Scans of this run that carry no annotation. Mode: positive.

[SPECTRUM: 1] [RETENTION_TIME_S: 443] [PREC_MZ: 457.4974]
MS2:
picco 271.081: 100
picco 276.802: 80
picco 295.186: 77
picco 311.192: 72
picco 332.954: 74
picco 385.671: 80
picco 387.252: 62
picco 389.911: 74
picco 415.224: 72
picco 439.341: 75
//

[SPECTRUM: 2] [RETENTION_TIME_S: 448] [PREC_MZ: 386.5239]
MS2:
picco 135.001: 25
picco 189.156: 31
picco 201.000: 33
picco 265.022: 31
picco 272.082: 29
picco 321.312: 34
picco 347.239: 30
picco 358.162: 26
picco 368.384: 100
picco 369.386: 31
//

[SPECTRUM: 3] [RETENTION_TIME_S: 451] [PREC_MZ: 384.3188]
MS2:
picco 83.900: 72
picco 131.001: 100
picco 269.822: 92
picco 273.070: 82
picco 337.180: 78
picco 341.211: 100
picco 342.219: 80
picco 355.752: 90
picco 367.162: 72
picco 369.398: 80
//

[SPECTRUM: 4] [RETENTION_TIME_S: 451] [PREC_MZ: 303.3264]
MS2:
picco 127.933: 67
picco 229.021: 62
picco 233.090: 35
picco 259.246: 95
picco 260.034: 36
picco 278.825: 25
picco 285.288: 69
picco 301.054: 75
picco 301.096: 64
picco 301.234: 100
//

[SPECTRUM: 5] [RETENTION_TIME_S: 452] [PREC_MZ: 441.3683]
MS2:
picco 107.046: 69
picco 235.206: 65
picco 269.139: 75
picco 353.889: 80
picco 362.263: 75
picco 367.207: 100
picco 372.922: 71
picco 395.245: 67
picco 395.293: 80
picco 438.224: 84
//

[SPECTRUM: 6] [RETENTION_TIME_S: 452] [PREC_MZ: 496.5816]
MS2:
picco 133.084: 59
picco 277.213: 49
picco 283.171: 51
picco 347.006: 53
picco 370.161: 52
picco 431.254: 59
picco 460.263: 54
picco 479.395: 100
picco 480.403: 72
picco 481.374: 56
//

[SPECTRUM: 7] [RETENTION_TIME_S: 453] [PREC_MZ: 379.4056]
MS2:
picco 223.134: 77
picco 226.212: 100
picco 238.999: 94
picco 249.918: 96
picco 258.932: 78
picco 315.023: 84
picco 339.192: 73
picco 352.046: 92
picco 376.242: 98
picco 377.161: 78
//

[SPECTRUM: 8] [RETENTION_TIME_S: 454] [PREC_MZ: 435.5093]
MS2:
picco 133.082: 49
picco 151.095: 33
picco 177.109: 34
picco 177.139: 30
picco 239.148: 100
picco 284.264: 28
picco 309.191: 27
picco 321.133: 28
picco 392.213: 28
picco 394.261: 35
//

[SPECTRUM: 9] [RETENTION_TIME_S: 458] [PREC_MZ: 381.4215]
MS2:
picco 112.879: 80
picco 128.996: 76
picco 225.141: 96
picco 229.039: 98
picco 230.107: 70
picco 257.250: 82
picco 272.072: 100
picco 320.677: 83
picco 322.855: 83
picco 363.324: 100
//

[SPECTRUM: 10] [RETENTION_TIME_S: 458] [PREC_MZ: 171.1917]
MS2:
picco 117.065: 75
picco 128.950: 89
picco 128.987: 100
picco 129.967: 27
//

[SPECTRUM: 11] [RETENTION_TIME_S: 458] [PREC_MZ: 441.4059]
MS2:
picco 188.101: 98
picco 273.051: 82
picco 286.951: 89
picco 341.247: 69
picco 381.221: 72
picco 381.294: 100
picco 387.126: 74
picco 408.287: 74
picco 430.873: 82
picco 439.302: 77
//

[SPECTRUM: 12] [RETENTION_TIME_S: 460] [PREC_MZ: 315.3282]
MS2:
picco 91.990: 63
picco 134.999: 96
picco 194.001: 89
picco 223.071: 72
picco 225.037: 48
picco 245.100: 87
picco 264.332: 100
picco 279.134: 72
picco 300.285: 76
picco 313.209: 91
//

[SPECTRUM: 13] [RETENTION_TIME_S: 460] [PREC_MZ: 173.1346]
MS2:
picco 109.127: 78
picco 154.962: 87
picco 171.061: 43
picco 171.106: 100
//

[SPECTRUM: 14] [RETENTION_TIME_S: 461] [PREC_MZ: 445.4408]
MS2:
picco 113.023: 78
picco 202.178: 59
picco 258.135: 54
picco 276.941: 71
picco 283.261: 64
picco 309.989: 55
picco 354.859: 59
picco 355.992: 54
picco 381.291: 55
picco 443.293: 100
//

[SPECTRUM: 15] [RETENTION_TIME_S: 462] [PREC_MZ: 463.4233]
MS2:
picco 163.208: 37
picco 213.133: 18
picco 230.082: 20
picco 329.680: 19
picco 332.159: 19
picco 350.692: 18
picco 362.319: 21
picco 383.248: 25
picco 383.314: 100
picco 384.320: 20
//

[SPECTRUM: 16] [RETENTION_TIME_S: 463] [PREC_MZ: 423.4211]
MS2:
picco 147.117: 58
picco 184.889: 68
picco 241.119: 100
picco 270.973: 72
picco 298.965: 68
picco 308.184: 92
picco 332.232: 72
picco 400.934: 79
picco 420.274: 85
picco 420.731: 79
//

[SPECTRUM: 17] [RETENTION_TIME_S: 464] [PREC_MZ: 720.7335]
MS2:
picco 361.086: 31
picco 376.164: 32
picco 561.531: 31
picco 633.754: 32
picco 716.950: 100
picco 717.044: 41
picco 717.473: 45
picco 717.779: 37
picco 717.973: 53
picco 718.469: 54
//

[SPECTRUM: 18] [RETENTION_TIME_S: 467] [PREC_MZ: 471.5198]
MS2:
picco 107.966: 38
picco 173.074: 37
picco 247.007: 37
picco 295.833: 41
picco 316.214: 46
picco 342.215: 49
picco 381.902: 44
picco 437.359: 51
picco 468.818: 45
picco 469.380: 100
//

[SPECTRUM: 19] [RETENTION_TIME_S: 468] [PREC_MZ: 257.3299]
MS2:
picco 93.927: 78
picco 95.082: 75
picco 103.066: 78
picco 107.080: 100
picco 137.143: 72
picco 143.105: 92
picco 165.064: 80
picco 205.205: 75
picco 215.198: 87
picco 255.187: 83
//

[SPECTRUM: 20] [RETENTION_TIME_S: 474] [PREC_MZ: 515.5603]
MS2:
picco 139.075: 65
picco 209.065: 77
picco 214.914: 75
picco 218.924: 100
picco 276.153: 75
picco 287.142: 93
picco 395.237: 74
picco 472.764: 81
picco 472.889: 70
picco 472.954: 70
//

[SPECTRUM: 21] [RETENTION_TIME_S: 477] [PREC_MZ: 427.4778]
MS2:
picco 205.821: 100
picco 227.284: 64
picco 341.019: 79
picco 341.236: 59
picco 362.282: 77
picco 362.945: 67
picco 372.208: 59
picco 381.233: 59
picco 425.285: 80
picco 425.331: 59
//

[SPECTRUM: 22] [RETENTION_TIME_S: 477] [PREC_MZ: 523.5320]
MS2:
picco 135.001: 56
picco 240.907: 69
picco 298.357: 56
picco 350.063: 77
picco 372.911: 59
picco 454.000: 68
picco 459.273: 60
picco 521.272: 73
picco 521.339: 100
picco 521.389: 56
//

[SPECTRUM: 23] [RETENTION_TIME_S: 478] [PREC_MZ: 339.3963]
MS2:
picco 129.086: 60
picco 171.020: 72
picco 212.939: 60
picco 239.233: 53
picco 265.956: 60
picco 267.268: 70
picco 298.687: 61
picco 303.317: 58
picco 335.822: 65
picco 337.121: 100
//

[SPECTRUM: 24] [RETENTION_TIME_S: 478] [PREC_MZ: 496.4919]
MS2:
picco 117.095: 73
picco 125.093: 53
picco 239.097: 56
picco 259.073: 54
picco 348.200: 58
picco 362.927: 100
picco 373.807: 61
picco 436.252: 55
picco 453.098: 64
picco 494.561: 86
//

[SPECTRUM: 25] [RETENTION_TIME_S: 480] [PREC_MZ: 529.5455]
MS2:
picco 115.072: 76
picco 170.968: 63
picco 421.349: 83
picco 425.332: 75
picco 440.263: 76
picco 504.000: 82
picco 526.369: 62
picco 526.825: 69
picco 527.370: 63
picco 527.428: 100
//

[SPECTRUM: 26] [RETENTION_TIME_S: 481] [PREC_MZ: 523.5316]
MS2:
picco 245.138: 66
picco 270.322: 100
picco 356.912: 74
picco 381.286: 60
picco 460.429: 61
picco 479.385: 59
picco 498.591: 61
picco 520.332: 70
picco 521.342: 100
picco 521.762: 62
//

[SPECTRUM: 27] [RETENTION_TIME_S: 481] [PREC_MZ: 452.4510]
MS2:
picco 127.111: 58
picco 177.155: 38
picco 283.178: 46
picco 315.008: 45
picco 381.296: 100
picco 382.301: 62
picco 383.260: 53
picco 383.315: 43
picco 413.292: 46
picco 434.731: 43
//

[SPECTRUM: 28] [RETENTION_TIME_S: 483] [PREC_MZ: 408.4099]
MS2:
picco 138.030: 62
picco 178.110: 67
picco 270.969: 100
picco 295.993: 60
picco 299.306: 66
picco 356.337: 84
picco 362.668: 93
picco 368.126: 67
picco 389.274: 60
picco 406.218: 74
//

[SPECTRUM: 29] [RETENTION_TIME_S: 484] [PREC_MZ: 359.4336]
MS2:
picco 136.952: 29
picco 151.149: 33
picco 218.006: 35
picco 267.264: 57
picco 268.268: 27
picco 285.288: 26
picco 339.339: 24
picco 341.304: 100
picco 341.350: 45
picco 343.298: 29
//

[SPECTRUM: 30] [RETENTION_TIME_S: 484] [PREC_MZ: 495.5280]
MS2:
picco 237.105: 58
picco 239.002: 63
picco 253.289: 61
picco 379.677: 83
picco 434.790: 95
picco 437.337: 100
picco 446.224: 76
picco 450.361: 64
picco 463.264: 76
picco 475.781: 76
//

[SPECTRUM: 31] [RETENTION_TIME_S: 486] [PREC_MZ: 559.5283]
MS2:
picco 247.070: 92
picco 249.104: 94
picco 307.176: 86
picco 375.899: 84
picco 423.312: 88
picco 489.001: 96
picco 489.212: 92
picco 540.491: 84
picco 556.353: 96
picco 556.860: 100
//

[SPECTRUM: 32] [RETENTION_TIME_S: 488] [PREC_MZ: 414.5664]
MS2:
picco 146.081: 80
picco 270.976: 63
picco 366.403: 72
picco 374.776: 65
picco 391.315: 80
picco 395.364: 63
picco 395.732: 91
picco 396.480: 100
picco 399.342: 65
picco 412.342: 82
//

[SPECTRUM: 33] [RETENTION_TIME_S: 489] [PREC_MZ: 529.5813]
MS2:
picco 131.836: 93
picco 189.170: 79
picco 226.945: 81
picco 272.702: 88
picco 315.012: 81
picco 332.113: 85
picco 389.234: 100
picco 436.738: 78
picco 451.304: 79
picco 509.204: 79
//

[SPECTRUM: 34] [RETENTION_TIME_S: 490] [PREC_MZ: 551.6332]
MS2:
picco 133.083: 60
picco 177.109: 58
picco 296.326: 53
picco 298.348: 58
picco 327.201: 57
picco 418.991: 45
picco 470.000: 42
picco 507.432: 62
picco 548.623: 40
picco 551.632: 100
//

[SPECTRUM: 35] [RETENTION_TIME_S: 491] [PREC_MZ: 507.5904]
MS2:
picco 133.083: 100
picco 141.162: 46
picco 177.107: 41
picco 195.097: 41
picco 204.920: 39
picco 252.903: 37
picco 313.311: 66
picco 419.362: 51
picco 420.373: 36
picco 439.900: 41
//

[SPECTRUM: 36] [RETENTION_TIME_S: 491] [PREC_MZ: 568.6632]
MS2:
picco 200.152: 50
picco 221.139: 59
picco 279.823: 46
picco 299.906: 55
picco 310.007: 53
picco 313.305: 59
picco 362.923: 75
picco 388.853: 47
picco 550.590: 44
picco 551.451: 100
//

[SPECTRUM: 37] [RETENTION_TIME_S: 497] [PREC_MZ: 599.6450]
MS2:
picco 166.990: 84
picco 227.197: 79
picco 393.207: 79
picco 415.910: 96
picco 513.961: 72
picco 518.949: 74
picco 553.676: 100
picco 597.117: 89
picco 597.349: 70
picco 597.431: 88
//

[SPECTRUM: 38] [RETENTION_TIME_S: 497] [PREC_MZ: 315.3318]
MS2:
picco 130.899: 100
picco 152.974: 27
picco 163.096: 78
picco 198.971: 59
picco 199.960: 34
picco 243.052: 56
picco 256.119: 80
picco 281.286: 69
picco 312.872: 49
picco 313.263: 51
//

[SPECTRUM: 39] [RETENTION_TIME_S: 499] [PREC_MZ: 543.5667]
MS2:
picco 135.008: 43
picco 142.938: 36
picco 230.995: 35
picco 270.971: 100
picco 278.025: 30
picco 403.225: 33
picco 458.944: 36
picco 507.799: 48
picco 517.024: 35
picco 540.273: 40
//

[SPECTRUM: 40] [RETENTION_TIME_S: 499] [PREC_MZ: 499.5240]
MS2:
picco 135.003: 84
picco 226.950: 100
picco 327.112: 74
picco 345.935: 74
picco 359.202: 79
picco 451.379: 76
picco 461.228: 71
picco 496.351: 81
picco 496.824: 71
picco 497.337: 69
//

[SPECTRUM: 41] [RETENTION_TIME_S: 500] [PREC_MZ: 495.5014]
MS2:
picco 296.898: 58
picco 315.008: 76
picco 362.922: 96
picco 381.303: 58
picco 384.714: 75
picco 443.299: 60
picco 449.374: 62
picco 478.271: 54
picco 492.861: 76
picco 493.349: 100
//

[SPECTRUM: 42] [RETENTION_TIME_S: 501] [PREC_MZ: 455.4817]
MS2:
picco 184.879: 71
picco 202.860: 66
picco 271.989: 73
picco 287.959: 81
picco 296.894: 78
picco 328.348: 100
picco 331.127: 76
picco 397.237: 78
picco 447.882: 81
picco 453.322: 88
//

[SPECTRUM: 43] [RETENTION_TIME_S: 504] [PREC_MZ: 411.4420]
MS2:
picco 88.922: 67
picco 135.001: 95
picco 246.021: 100
picco 296.898: 67
picco 326.221: 67
picco 365.920: 53
picco 371.184: 74
picco 391.209: 86
picco 396.430: 58
picco 397.230: 56
//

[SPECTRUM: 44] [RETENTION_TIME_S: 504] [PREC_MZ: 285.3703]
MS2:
picco 175.032: 48
picco 220.068: 78
picco 227.197: 26
picco 245.147: 96
picco 254.094: 100
picco 265.246: 64
picco 283.279: 76
picco 283.781: 48
//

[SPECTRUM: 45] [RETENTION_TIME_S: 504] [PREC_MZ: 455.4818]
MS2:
picco 311.259: 88
picco 318.913: 96
picco 329.251: 100
picco 362.896: 59
picco 413.297: 65
picco 433.232: 71
picco 437.221: 55
picco 437.350: 57
picco 452.329: 65
picco 453.335: 59
//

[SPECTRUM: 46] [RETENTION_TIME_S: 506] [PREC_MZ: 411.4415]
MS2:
picco 216.066: 74
picco 227.281: 86
picco 240.305: 68
picco 298.100: 82
picco 298.859: 32
picco 302.874: 100
picco 325.026: 66
picco 368.020: 80
picco 409.064: 54
picco 409.318: 64
//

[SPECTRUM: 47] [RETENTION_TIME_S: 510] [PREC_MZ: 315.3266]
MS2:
picco 117.958: 49
picco 135.006: 100
picco 148.096: 58
picco 193.948: 45
picco 243.038: 58
picco 243.927: 54
picco 299.251: 69
picco 300.823: 49
picco 312.355: 42
picco 313.270: 66
//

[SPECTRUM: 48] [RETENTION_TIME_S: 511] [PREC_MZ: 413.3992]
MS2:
picco 301.141: 33
picco 309.989: 43
picco 322.916: 27
picco 341.244: 43
picco 348.999: 29
picco 367.409: 36
picco 371.161: 28
picco 411.312: 100
picco 411.357: 47
picco 411.752: 31
//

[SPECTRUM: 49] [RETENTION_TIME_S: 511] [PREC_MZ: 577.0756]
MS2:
picco 88.956: 56
picco 185.103: 60
picco 257.985: 57
picco 342.959: 61
picco 532.366: 68
picco 553.343: 71
picco 572.991: 56
picco 573.907: 61
picco 574.416: 54
picco 575.383: 100
//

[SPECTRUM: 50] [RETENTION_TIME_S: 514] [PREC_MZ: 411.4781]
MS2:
picco 157.838: 69
picco 159.108: 88
picco 198.954: 94
picco 205.011: 78
picco 297.897: 67
picco 325.172: 78
picco 364.893: 69
picco 409.112: 69
picco 409.168: 96
picco 409.257: 100
//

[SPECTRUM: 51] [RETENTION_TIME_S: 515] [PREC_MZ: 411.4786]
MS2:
picco 203.226: 87
picco 253.191: 94
picco 273.175: 94
picco 299.964: 100
picco 304.933: 91
picco 406.708: 89
picco 409.180: 87
picco 409.212: 85
picco 409.357: 79
picco 409.816: 94
//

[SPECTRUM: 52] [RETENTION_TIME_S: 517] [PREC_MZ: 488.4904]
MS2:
picco 218.918: 63
picco 227.065: 74
picco 270.983: 81
picco 319.136: 65
picco 406.977: 89
picco 440.927: 63
picco 477.840: 85
picco 485.372: 100
picco 485.789: 87
picco 486.245: 66
//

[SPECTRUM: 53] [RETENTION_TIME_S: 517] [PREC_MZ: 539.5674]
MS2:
picco 129.983: 36
picco 134.999: 35
picco 266.248: 45
picco 270.974: 100
picco 281.279: 35
picco 284.052: 52
picco 284.337: 35
picco 315.001: 33
picco 537.607: 39
picco 537.620: 37
//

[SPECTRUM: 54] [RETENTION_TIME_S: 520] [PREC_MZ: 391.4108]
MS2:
picco 113.131: 27
picco 117.087: 17
picco 149.023: 100
picco 167.030: 27
picco 168.043: 18
picco 279.165: 21
picco 306.280: 19
picco 341.254: 18
picco 362.862: 17
picco 385.964: 17
//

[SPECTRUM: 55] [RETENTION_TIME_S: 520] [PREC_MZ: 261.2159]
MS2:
picco 123.939: 100
picco 142.097: 98
picco 259.098: 98
//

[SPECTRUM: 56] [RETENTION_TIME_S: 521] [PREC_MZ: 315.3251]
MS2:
picco 157.077: 100
picco 200.166: 54
picco 206.261: 55
picco 233.966: 74
picco 258.065: 45
picco 270.993: 59
picco 276.339: 23
picco 287.147: 71
picco 313.215: 85
picco 313.327: 39
//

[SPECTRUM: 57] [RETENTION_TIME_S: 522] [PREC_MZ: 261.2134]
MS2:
picco 199.131: 56
picco 203.121: 85
picco 203.243: 100
picco 215.111: 61
picco 222.124: 56
picco 233.902: 56
picco 254.955: 80
picco 259.041: 85
picco 259.076: 87
picco 259.126: 100
//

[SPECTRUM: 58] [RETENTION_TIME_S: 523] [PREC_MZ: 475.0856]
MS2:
picco 100.110: 45
picco 135.002: 87
picco 268.966: 52
picco 270.977: 100
picco 303.095: 42
picco 336.023: 51
picco 341.009: 46
picco 406.952: 52
picco 473.309: 49
picco 473.337: 36
//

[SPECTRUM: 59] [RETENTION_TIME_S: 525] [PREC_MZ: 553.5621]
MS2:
picco 267.262: 19
picco 270.976: 48
picco 298.910: 19
picco 465.717: 21
picco 521.290: 21
picco 528.621: 23
picco 550.621: 100
picco 550.888: 20
picco 551.357: 60
picco 551.628: 82
//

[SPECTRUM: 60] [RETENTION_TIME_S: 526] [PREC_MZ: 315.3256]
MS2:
picco 86.013: 80
picco 158.955: 61
picco 170.094: 79
picco 226.071: 55
picco 296.966: 71
picco 299.162: 50
picco 312.063: 100
picco 313.213: 66
picco 315.330: 20
//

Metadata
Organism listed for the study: Homo sapiens
Mass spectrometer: maXis
Study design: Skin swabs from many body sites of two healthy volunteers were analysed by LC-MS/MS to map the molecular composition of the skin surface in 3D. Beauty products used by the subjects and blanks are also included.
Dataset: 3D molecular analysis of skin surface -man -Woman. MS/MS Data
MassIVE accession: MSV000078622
